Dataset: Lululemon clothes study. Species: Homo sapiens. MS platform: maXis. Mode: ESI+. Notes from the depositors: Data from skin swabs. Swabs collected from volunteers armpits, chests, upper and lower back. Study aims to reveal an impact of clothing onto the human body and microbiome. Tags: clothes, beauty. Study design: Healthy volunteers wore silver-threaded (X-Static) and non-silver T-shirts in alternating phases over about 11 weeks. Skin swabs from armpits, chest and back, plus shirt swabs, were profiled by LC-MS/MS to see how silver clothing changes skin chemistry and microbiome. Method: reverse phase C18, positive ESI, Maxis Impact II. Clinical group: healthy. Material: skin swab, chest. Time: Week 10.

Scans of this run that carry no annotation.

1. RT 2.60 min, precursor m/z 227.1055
99.0439;40% | 105.0707;29% | 109.1035;28% | 114.0934;31% | 119.0905;30% | 127.0728;73% | 127.1145;47% | 128.0931;36% | 133.1043;29% | 135.1116;42% | 144.0191;48% | 144.0788;27% | 147.0847;24% | 153.0936;33% | 167.0667;22% | 167.1171;39% | 169.0728;21% | 169.0935;37% | 170.9527;32% | 177.0522;27% | 181.0493;24% | 181.0815;22% | 193.1256;39% | 205.0904;59% | 208.0806;22% | 209.1515;29% | 220.0844;31% | 227.1073;100%

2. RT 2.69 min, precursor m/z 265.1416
95.0499;30% | 105.0340;26% | 118.0952;26% | 120.0805;37% | 127.1147;34% | 131.0857;40% | 139.0981;33% | 140.0510;30% | 150.9844;40% | 157.0591;31% | 186.0842;29% | 187.0716;41% | 189.0516;47% | 189.0708;30% | 195.1069;29% | 201.0966;40% | 205.0641;31% | 207.0997;38% | 210.2641;34% | 219.0784;34% | 220.0965;25% | 229.1365;27% | 233.0995;27% | 237.0934;24% | 247.1265;33% | 249.1168;64% | 256.1165;27% | 265.1378;100%

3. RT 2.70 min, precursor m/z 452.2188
107.0891;20% | 137.1112;20% | 145.0463;23% | 169.0937;20% | 173.0449;20% | 173.0973;42% | 193.1480;22% | 217.0580;21% | 217.1431;22% | 235.1564;18% | 249.1184;21% | 252.1134;19% | 253.0810;21% | 267.1568;100% | 268.1575;28% | 269.9421;19% | 320.1824;25% | 358.0094;28% | 361.6852;23% | 366.1642;23% | 395.7699;23% | 414.2041;25% | 433.2386;47% | 435.2363;27% | 437.2286;27% | 442.0138;23% | 450.2413;19% | 452.2215;24%

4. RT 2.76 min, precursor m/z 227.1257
111.0805;24% | 121.0701;23% | 121.1033;27% | 122.0406;24% | 122.1066;29% | 123.0591;20% | 125.0598;26% | 125.0799;26% | 127.0812;22% | 135.0786;25% | 139.1077;18% | 141.0854;18% | 149.0625;25% | 150.1025;22% | 151.1095;22% | 163.1114;22% | 165.0987;22% | 167.1445;21% | 191.1441;18% | 207.1314;26% | 208.1587;19% | 209.0360;21% | 209.1577;100% | 210.1287;23% | 210.1589;25% | 210.1749;27% | 225.1241;20% | 227.1268;75%

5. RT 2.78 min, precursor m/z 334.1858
106.0509;16% | 110.0710;13% | 113.0614;53% | 116.0740;15% | 123.1230;13% | 126.0952;17% | 141.0900;16% | 149.0624;18% | 151.0359;13% | 163.0349;14% | 167.0660;14% | 177.1082;19% | 185.0371;16% | 194.0153;15% | 213.1211;17% | 223.1293;14% | 233.1452;14% | 235.0961;14% | 237.0782;14% | 243.0455;15% | 284.8164;21% | 298.2019;23% | 300.1550;15% | 305.1577;17% | 312.1023;22% | 315.2060;16% | 317.2068;17% | 334.1860;100%

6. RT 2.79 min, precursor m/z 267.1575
98.9746;20% | 121.1006;13% | 131.0903;13% | 139.1123;17% | 141.0900;18% | 157.1141;17% | 159.0847;13% | 164.0893;30% | 174.1076;24% | 185.1157;18% | 186.0761;26% | 187.0789;24% | 191.1081;13% | 192.0812;17% | 204.0758;17% | 209.1036;16% | 213.1443;20% | 221.0756;17% | 239.0447;14% | 248.0980;15% | 249.0494;13% | 249.1111;26% | 249.2568;14% | 250.1083;19% | 252.1673;21% | 256.1740;13% | 265.0987;14% | 267.1554;100%

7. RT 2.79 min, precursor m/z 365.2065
86.0975;24% | 101.0659;28% | 119.0863;19% | 123.1186;24% | 125.0886;19% | 130.0867;21% | 151.0310;24% | 161.0601;25% | 189.0928;26% | 191.0779;18% | 199.0573;24% | 203.0898;23% | 217.0992;21% | 235.1076;19% | 237.0813;18% | 247.1359;18% | 251.0857;25% | 252.9997;23% | 271.1312;21% | 284.0909;21% | 291.1325;20% | 296.1935;19% | 326.1719;24% | 329.1423;18% | 329.1844;37% | 347.1934;24% | 349.1707;21% | 365.2074;100%

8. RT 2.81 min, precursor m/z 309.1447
95.0499;4% | 105.0729;3% | 117.0759;4% | 121.0853;4% | 139.0475;4% | 149.0794;3% | 166.0851;4% | 169.0523;3% | 188.0754;4% | 193.1425;4% | 197.0786;3% | 202.1005;4% | 205.1041;4% | 230.1113;5% | 248.1419;4% | 249.0902;5% | 251.2005;4% | 265.1552;3% | 266.0756;4% | 275.1647;6% | 291.1356;7% | 293.1476;7% | 293.2090;4% | 303.1953;3% | 305.1264;6% | 307.0462;4% | 307.1718;3% | 309.1450;100%

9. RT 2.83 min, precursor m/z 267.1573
96.0875;22% | 99.0499;15% | 127.0756;18% | 139.0769;15% | 141.0898;15% | 150.1022;18% | 153.0936;14% | 153.1306;17% | 175.0389;13% | 183.0997;17% | 184.0576;13% | 184.1035;15% | 187.1478;14% | 191.0446;12% | 191.1107;15% | 195.1012;11% | 207.0708;18% | 207.1424;16% | 209.1191;27% | 217.1136;18% | 227.1361;17% | 231.0546;12% | 231.1402;16% | 233.1024;11% | 237.1117;12% | 249.1207;46% | 257.1469;14% | 267.1555;100%

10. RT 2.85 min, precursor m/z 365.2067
121.0415;58% | 125.0970;32% | 139.0520;27% | 151.1142;17% | 156.0351;23% | 167.0676;49% | 168.0697;17% | 173.1341;28% | 184.0362;16% | 189.0818;15% | 207.1079;17% | 210.1515;23% | 248.0604;17% | 251.1265;36% | 260.1642;16% | 271.1739;17% | 276.0822;17% | 285.1156;16% | 302.1179;19% | 329.1799;39% | 330.1809;37% | 333.1271;27% | 347.1978;20% | 348.2028;29% | 350.1627;15% | 363.1048;21% | 363.1828;35% | 365.2072;100%

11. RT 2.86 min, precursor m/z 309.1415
83.0501;15% | 95.0499;20% | 107.0850;17% | 109.1078;14% | 111.0573;14% | 115.1019;19% | 121.0261;16% | 124.1194;17% | 139.0477;17% | 145.0680;14% | 151.0677;15% | 182.0935;17% | 195.0597;17% | 195.1515;15% | 197.1121;14% | 203.1068;16% | 208.0005;18% | 223.0877;19% | 223.1502;15% | 231.1063;15% | 237.0966;14% | 264.1689;16% | 266.1568;17% | 275.1631;16% | 289.1108;17% | 299.0726;20% | 307.1503;38% | 309.1461;100%

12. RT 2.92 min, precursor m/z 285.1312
95.0850;15% | 109.0643;17% | 111.0428;17% | 135.1203;16% | 142.9984;15% | 171.0366;15% | 175.1158;18% | 177.1243;18% | 191.1415;16% | 193.1456;12% | 195.0767;17% | 202.0725;16% | 202.1150;20% | 207.1774;12% | 222.1016;15% | 225.0914;18% | 233.1182;14% | 233.1425;16% | 239.1344;12% | 245.1181;12% | 251.1236;20% | 265.1219;15% | 266.1702;16% | 267.1686;14% | 269.0665;14% | 270.1783;16% | 283.1556;23% | 285.1308;100%

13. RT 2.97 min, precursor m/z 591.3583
89.0601;25% | 102.0592;25% | 133.0858;28% | 168.0748;26% | 177.1115;25% | 181.0509;31% | 209.0529;26% | 221.1367;31% | 229.0543;32% | 255.1566;25% | 265.1991;38% | 267.1563;100% | 268.1552;26% | 286.1352;26% | 307.1725;25% | 336.9850;26% | 337.1459;28% | 365.1968;25% | 414.1742;27% | 421.1355;31% | 428.1937;32% | 441.2729;25% | 459.2825;26% | 515.2872;27% | 517.0971;25% | 540.3395;32% | 585.8189;36% | 591.3541;100%

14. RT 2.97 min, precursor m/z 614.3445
137.0645;17% | 149.0987;18% | 160.1035;18% | 161.0347;20% | 181.0508;17% | 189.0844;18% | 241.0439;18% | 267.1595;19% | 268.1748;21% | 297.1709;17% | 302.1488;18% | 307.1751;20% | 315.0326;18% | 350.1624;26% | 367.1714;17% | 369.1859;36% | 369.2237;44% | 370.1610;19% | 370.2300;23% | 420.1915;24% | 531.2768;23% | 542.9071;23% | 553.8194;29% | 554.0654;19% | 556.3061;19% | 562.9298;18% | 580.3657;17% | 614.3401;100%

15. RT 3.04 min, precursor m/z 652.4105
86.0994;22% | 179.0644;20% | 217.0789;20% | 229.1188;19% | 294.2025;23% | 307.1514;24% | 323.1388;30% | 327.1491;34% | 329.0993;24% | 331.0821;22% | 337.1063;20% | 351.1887;19% | 358.1834;21% | 367.2085;22% | 368.2141;22% | 379.1352;22% | 449.2875;25% | 457.2797;22% | 473.2328;21% | 538.3056;29% | 590.7808;19% | 591.3230;23% | 598.5217;20% | 621.3763;26% | 635.3738;31% | 646.6174;22% | 649.4107;23% | 652.4149;100%

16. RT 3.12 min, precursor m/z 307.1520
91.0540;6% | 97.1030;10% | 107.0495;5% | 109.0679;8% | 114.0633;6% | 119.0836;5% | 121.0651;5% | 125.0926;5% | 128.1288;6% | 151.0793;5% | 169.0878;5% | 173.1543;5% | 182.1196;5% | 183.1018;5% | 191.1101;6% | 201.1298;4% | 203.0776;5% | 205.1203;4% | 219.1423;6% | 247.1599;5% | 247.9715;5% | 286.0668;5% | 288.0981;7% | 289.1251;7% | 290.1474;6% | 291.1279;4% | 305.1356;5% | 307.1499;100%

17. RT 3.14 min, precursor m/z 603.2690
157.0660;50% | 167.0689;100% | 168.0717;50% | 206.0913;50% | 207.0759;59% | 211.1653;53% | 223.0809;47% | 240.0455;45% | 260.0700;55% | 265.1086;47% | 307.1482;58% | 317.1524;45% | 319.0776;48% | 357.0630;48% | 365.1805;56% | 368.1740;72% | 383.1183;47% | 404.1801;52% | 405.1055;48% | 441.4347;53% | 472.2691;64% | 503.1791;48% | 525.3931;52% | 531.1603;47% | 586.3426;52% | 600.2982;56% | 601.0547;50% | 601.3184;55%

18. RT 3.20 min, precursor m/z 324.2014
109.0995;18% | 113.0619;52% | 114.0618;39% | 120.0794;25% | 135.0831;19% | 139.0559;30% | 147.0487;22% | 163.0807;26% | 169.1119;27% | 171.0598;22% | 173.1560;27% | 179.1041;19% | 196.0679;29% | 204.1868;26% | 221.1407;21% | 225.1657;30% | 247.1422;20% | 259.1405;36% | 267.1454;18% | 278.1508;24% | 289.1684;18% | 297.1093;18% | 305.1682;26% | 306.6660;26% | 307.1773;100% | 308.1814;22% | 308.2233;22% | 313.0952;23%

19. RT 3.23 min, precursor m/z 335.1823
150.0487;15% | 160.0960;16% | 163.1137;29% | 168.0672;13% | 169.1066;18% | 173.1576;28% | 178.1219;20% | 189.1475;34% | 191.1026;14% | 193.1231;19% | 201.1080;14% | 202.1089;15% | 205.1040;17% | 227.1320;18% | 251.1247;22% | 251.1689;13% | 256.1516;27% | 267.0867;15% | 289.0938;24% | 289.1649;22% | 299.1931;19% | 301.1642;23% | 319.1419;22% | 320.1539;15% | 321.1988;16% | 328.1710;21% | 333.1866;17% | 335.1829;100%

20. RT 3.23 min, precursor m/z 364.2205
95.0635;63% | 99.0460;56% | 123.1141;46% | 137.0576;46% | 163.1137;74% | 169.0859;44% | 178.1140;50% | 185.1319;54% | 189.1283;52% | 191.0833;57% | 197.1093;74% | 199.0994;46% | 202.1024;52% | 205.1387;67% | 223.1709;52% | 228.1139;57% | 230.1362;67% | 231.1516;52% | 235.0983;76% | 248.1396;100% | 249.0744;61% | 281.1380;52% | 314.1002;50% | 321.1096;59% | 328.2215;93% | 344.2033;65% | 347.1543;56% | 362.1929;61%

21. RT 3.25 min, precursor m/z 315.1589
105.0707;24% | 106.9901;20% | 107.0491;100% | 108.0536;34% | 109.0308;18% | 120.0814;17% | 133.0632;47% | 133.0928;25% | 147.0775;20% | 149.0611;42% | 157.0690;22% | 161.0574;19% | 167.0642;18% | 170.0790;18% | 177.0951;33% | 177.1424;18% | 178.0903;24% | 191.1089;26% | 192.0920;19% | 199.1414;18% | 211.0790;17% | 211.1137;21% | 237.0890;18% | 240.1202;21% | 252.2037;18% | 255.0943;19% | 259.2075;19% | 300.0856;27%

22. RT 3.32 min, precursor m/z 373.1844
98.0613;12% | 113.0937;14% | 127.0786;11% | 149.1351;9% | 155.1083;10% | 156.1094;10% | 161.0851;11% | 161.9912;10% | 179.0691;11% | 180.0619;8% | 183.0753;10% | 194.0538;8% | 209.0268;9% | 214.1045;9% | 218.9926;8% | 232.0878;9% | 239.1428;9% | 260.0641;10% | 287.1565;9% | 297.1328;11% | 297.1637;9% | 302.1831;8% | 319.1351;11% | 330.2210;9% | 339.0900;11% | 356.1010;9% | 369.0924;9% | 373.1836;100%

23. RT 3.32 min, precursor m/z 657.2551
132.1016;17% | 151.0405;15% | 181.0479;100% | 182.0530;19% | 186.1328;17% | 199.0746;15% | 200.0444;13% | 212.1392;16% | 239.0966;15% | 286.0540;15% | 289.1476;13% | 301.0747;13% | 325.0826;16% | 333.1804;19% | 338.0786;13% | 343.1042;38% | 344.0993;16% | 345.1225;20% | 388.1797;15% | 410.7374;13% | 459.2308;13% | 494.2703;15% | 504.2439;13% | 531.2854;13% | 612.9956;20% | 613.3140;16% | 613.6494;14% | 619.0384;15%

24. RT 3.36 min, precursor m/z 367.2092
102.0613;7% | 117.0889;6% | 153.1086;8% | 156.8147;6% | 159.1249;6% | 177.1214;7% | 195.0319;7% | 200.0504;7% | 206.1579;9% | 209.0761;6% | 209.1193;9% | 211.1516;8% | 228.1610;10% | 235.0863;8% | 251.0932;7% | 251.1262;24% | 252.1404;8% | 269.1674;7% | 291.1523;7% | 309.1627;21% | 329.1026;7% | 334.1580;8% | 345.1167;7% | 347.1470;9% | 349.1961;9% | 365.1552;8% | 365.1936;10% | 367.2108;100%

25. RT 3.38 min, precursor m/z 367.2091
119.0862;9% | 121.1005;11% | 126.0704;10% | 127.0728;9% | 129.0664;15% | 149.0986;10% | 153.1305;9% | 176.1366;9% | 199.0458;11% | 234.1129;10% | 235.1073;12% | 241.0870;9% | 248.0350;10% | 251.1267;28% | 263.1080;8% | 266.1077;11% | 285.0681;11% | 285.1555;10% | 293.1392;10% | 309.1291;8% | 309.1692;20% | 316.1539;9% | 323.1824;8% | 330.1868;10% | 350.1749;9% | 351.1822;10% | 365.1917;19% | 367.2100;100%

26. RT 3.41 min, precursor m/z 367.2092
103.0049;16% | 121.0259;12% | 123.0388;19% | 151.0968;15% | 160.1235;13% | 175.1178;12% | 181.1377;12% | 199.0934;12% | 233.1143;26% | 234.0701;14% | 249.1054;15% | 251.1254;48% | 252.1269;12% | 267.1026;14% | 267.1612;14% | 272.0595;12% | 275.1328;14% | 289.1746;12% | 291.2543;11% | 305.1989;13% | 309.1779;14% | 330.1744;12% | 332.1944;12% | 349.1955;33% | 349.2421;15% | 350.1620;16% | 365.1919;67% | 367.2086;100%

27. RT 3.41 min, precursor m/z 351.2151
113.0592;15% | 137.0947;11% | 141.0849;8% | 159.0769;10% | 165.0521;8% | 177.0681;11% | 179.1357;17% | 181.0921;8% | 191.1105;9% | 203.1093;12% | 211.1425;9% | 235.0905;10% | 251.1274;12% | 256.1002;10% | 259.1881;9% | 268.1712;11% | 277.0918;8% | 293.1879;10% | 299.1719;11% | 304.2116;12% | 305.1224;9% | 309.2515;10% | 311.6656;12% | 321.1733;10% | 333.2333;12% | 335.1847;9% | 349.1644;10% | 351.2126;100%

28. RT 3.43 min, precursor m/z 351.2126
95.0867;17% | 97.0699;16% | 106.0733;18% | 113.0598;16% | 116.1146;14% | 120.0814;13% | 149.0938;12% | 159.1121;14% | 163.0728;21% | 173.1521;16% | 193.1367;13% | 204.1409;13% | 207.1022;13% | 221.1404;12% | 234.8416;12% | 235.0961;19% | 239.0905;13% | 242.1178;14% | 251.1232;19% | 253.1006;13% | 275.1626;12% | 291.1049;20% | 293.1293;21% | 299.0618;21% | 332.2272;15% | 333.2129;13% | 349.1850;13% | 351.2144;100%

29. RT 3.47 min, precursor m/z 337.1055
122.0470;27% | 137.0879;22% | 151.1116;16% | 161.1004;17% | 169.1247;26% | 177.1372;19% | 197.1456;24% | 198.1114;22% | 199.0937;19% | 207.1368;21% | 207.1568;19% | 211.0589;16% | 221.1613;25% | 223.0937;39% | 252.0881;21% | 265.1958;20% | 279.1247;20% | 279.1646;17% | 280.1671;16% | 291.1187;24% | 301.2219;19% | 303.1744;16% | 303.2056;17% | 319.1711;16% | 327.1579;22% | 335.1414;18% | 335.1836;38% | 337.1089;100%

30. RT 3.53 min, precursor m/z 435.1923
107.0463;30% | 121.0392;27% | 133.0631;23% | 139.0537;18% | 147.0873;19% | 149.1304;19% | 151.0759;21% | 189.1228;30% | 211.0995;21% | 220.1467;25% | 233.0570;20% | 237.1149;27% | 259.1233;19% | 265.1116;20% | 330.0497;21% | 340.1291;19% | 357.2073;22% | 367.2015;22% | 375.1666;25% | 392.2202;19% | 393.1319;22% | 399.2242;31% | 417.1823;21% | 418.1865;24% | 419.1758;22% | 419.2056;21% | 433.2255;24% | 435.1925;100%
